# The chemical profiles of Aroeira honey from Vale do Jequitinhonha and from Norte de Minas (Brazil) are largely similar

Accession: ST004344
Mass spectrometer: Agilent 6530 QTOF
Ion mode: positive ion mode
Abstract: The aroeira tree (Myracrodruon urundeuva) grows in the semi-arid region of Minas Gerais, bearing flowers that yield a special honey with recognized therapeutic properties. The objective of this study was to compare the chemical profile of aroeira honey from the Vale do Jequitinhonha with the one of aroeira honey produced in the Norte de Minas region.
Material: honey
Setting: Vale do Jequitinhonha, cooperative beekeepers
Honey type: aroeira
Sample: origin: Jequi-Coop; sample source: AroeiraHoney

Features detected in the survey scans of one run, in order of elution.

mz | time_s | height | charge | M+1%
399.123 | 534 | 9.7e2 | - | -
355.129 | 534 | 9.7e2 | - | -
499.143 | 535 | 3.5e3 | - | -
222.999 | 535 | 1.4e3 | - | -
240.975 | 535 | 1.3e3 | - | -
115.053 | 535 | 9.4e2 | - | -
285.126 | 535 | 2.9e3 | - | -
278.970 | 535 | 1.5e3 | - | -
179.071 | 535 | 1.2e3 | - | -
143.074 | 536 | 1.3e3 | - | -
147.984 | 536 | 1.1e3 | - | -
170.070 | 536 | 1.1e3 | - | -
105.034 | 536 | 1.4e3 | - | -
279.158 | 536 | 1.2e3 | - | -
116.071 | 536 | 1.1e3 | - | -
331.130 | 536 | 9.4e2 | - | -
160.991 | 536 | 9.3e2 | - | -
267.121 | 537 | 2.2e3 | - | -
281.101 | 537 | 1.0e3 | - | -
130.065 | 537 | 3.1e3 | - | -
120.081 | 537 | 2.7e3 | - | -
152.904 | 537 | 1.0e3 | - | -
513.159 | 537 | 9.4e2 | - | -
299.103 | 538 | 1.8e3 | - | -
133.066 | 538 | 1.4e3 | - | -
107.049 | 538 | 1.1e3 | - | -
151.075 | 538 | 1.2e3 | - | -
344.230 | 538 | 1.1e3 | - | -
365.157 | 538 | 1.1e3 | - | -
117.058 | 539 | 3.9e3 | - | -
327.203 | 539 | 2.7e3 | - | -
126.948 | 539 | 1.1e3 | - | -
127.037 | 539 | 9.2e2 | - | -
104.050 | 539 | 2.5e3 | - | -
351.138 | 539 | 1.0e3 | - | -
128.050 | 541 | 2.4e3 | - | -
255.090 | 541 | 2.3e3 | - | -
467.201 | 541 | 1.4e3 | - | -
243.091 | 541 | 1.3e3 | - | -
129.054 | 541 | 1.0e3 | - | -
